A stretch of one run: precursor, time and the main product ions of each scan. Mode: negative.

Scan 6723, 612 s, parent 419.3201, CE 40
59.0126 100
86.9366 23
94.9632 23
268.7260 27
301.7711 92
301.8133 61
303.1576 24

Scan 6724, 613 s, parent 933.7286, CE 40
180.9715 20
194.0065 17
301.7849 31
741.6073 100
873.7065 53

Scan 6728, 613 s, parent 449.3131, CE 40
142.1377 69
166.1273 70
253.0117 65
286.8169 74
301.8071 100
355.4169 78

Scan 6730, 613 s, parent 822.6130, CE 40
61.9871 100
80.0958 7
301.7711 10
301.8091 9
618.6992 7
619.4299 6
670.9971 9

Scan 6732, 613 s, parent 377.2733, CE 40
62.4386 90
63.1965 85
72.1114 90
80.4130 82
83.3330 80
86.1606 91
99.0264 75
196.6230 85
256.3279 100

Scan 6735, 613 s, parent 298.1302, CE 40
60.9739 33
166.0326 19
183.0127 9
184.0429 100
215.8393 6

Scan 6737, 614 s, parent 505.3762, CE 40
51.9201 2
59.0125 100
194.8684 2
301.7971 6
331.2677 2
445.3557 7

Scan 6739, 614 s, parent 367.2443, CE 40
61.9875 30
86.0234 31
209.1152 30
301.7948 100

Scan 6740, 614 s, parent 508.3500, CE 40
58.0581 33
59.0125 32
61.9870 100
70.8929 22
180.1465 20
261.2901 26
301.7800 26

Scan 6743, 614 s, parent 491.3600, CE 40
57.7934 45
92.4497 39
96.2650 41
188.9175 37
212.6109 42
301.7804 100
391.2340 54

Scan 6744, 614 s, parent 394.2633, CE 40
50.8998 19
58.8929 17
59.0126 37
61.9872 100
301.7986 41
309.1758 32
312.1728 36

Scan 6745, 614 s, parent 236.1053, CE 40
61.9873 28
63.0044 13
98.1172 17
177.0925 39
192.1159 48
198.9179 14
236.1052 100

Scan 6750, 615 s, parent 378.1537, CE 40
60.9952 12
61.9871 100
116.9937 13
193.1599 15
221.1548 47
225.1745 14
236.1051 40
293.1779 24
301.7749 25
301.8067 17
378.1534 42

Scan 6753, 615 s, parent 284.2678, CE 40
77.4513 5
97.8906 4
284.2677 100

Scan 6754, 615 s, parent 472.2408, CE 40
61.9872 100
106.9672 12
229.7976 17
293.1156 15
301.7788 32
301.8118 17
438.7826 15

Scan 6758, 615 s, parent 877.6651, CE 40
258.8257 44
301.7906 57
347.3195 41
365.8593 43
699.5605 100
741.6070 65
784.3931 49
831.6522 59

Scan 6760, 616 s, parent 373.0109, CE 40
59.0127 62
127.0003 100
141.0161 77
162.1642 22
165.8332 20
301.8014 29
311.7728 21
331.2670 22

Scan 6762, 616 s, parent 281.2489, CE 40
116.9709 1
281.2486 100

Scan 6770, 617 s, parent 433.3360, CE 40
56.8326 8
59.0126 100
94.5867 7
198.7617 7
301.7921 13

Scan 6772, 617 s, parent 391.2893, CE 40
59.0125 100
301.7867 4
331.2662 2

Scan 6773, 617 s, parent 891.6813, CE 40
164.1637 16
218.0167 17
301.7965 42
312.8304 24
607.3956 15
699.5609 100
741.6059 68
754.0616 18
831.6570 53
865.2745 19

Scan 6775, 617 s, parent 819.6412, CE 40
61.9871 14
69.9915 9
121.9424 11
301.7983 19
577.0146 12
627.5201 100
759.6209 42

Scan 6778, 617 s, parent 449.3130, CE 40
59.0127 63
133.1336 56
301.7756 76
301.8067 100
386.9873 60

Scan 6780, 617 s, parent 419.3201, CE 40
59.0125 100
72.9995 22
84.0828 20
211.9444 23
255.2334 28
301.7890 41
337.2357 42
358.2574 19

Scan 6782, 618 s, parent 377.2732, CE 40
57.0825 87
96.9587 91
125.1345 97
256.7718 100
301.8014 100

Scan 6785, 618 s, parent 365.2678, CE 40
59.0127 19
105.9029 7
168.0657 7
283.2639 100
297.1539 11
301.7905 10
365.2668 24

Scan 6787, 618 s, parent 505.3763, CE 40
51.0132 1
59.0125 100
77.9353 1
301.8000 4
331.2682 2
445.3524 9

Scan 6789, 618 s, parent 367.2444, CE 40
76.0727 29
128.0352 27
132.8667 25
301.7676 56
301.8091 100

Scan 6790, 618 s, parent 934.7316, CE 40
114.8789 26
218.0513 27
273.8709 29
301.7927 48
359.2353 28
595.6591 27
635.7806 25
742.6127 100
789.8083 25
797.1714 25
860.0138 24
874.7141 57
932.7982 26

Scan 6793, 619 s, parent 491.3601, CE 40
63.0520 41
174.8394 45
301.7981 100
391.2319 57

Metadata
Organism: Homo sapiens
MS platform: Thermo Q Exactive HF hybrid Orbitrap
Study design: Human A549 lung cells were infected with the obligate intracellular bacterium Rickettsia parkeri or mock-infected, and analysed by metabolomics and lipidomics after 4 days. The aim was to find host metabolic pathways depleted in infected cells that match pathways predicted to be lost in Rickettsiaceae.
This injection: treatment: mock infection (DMEM only); strain: A549; material: A549 cells; time: 4 days
Data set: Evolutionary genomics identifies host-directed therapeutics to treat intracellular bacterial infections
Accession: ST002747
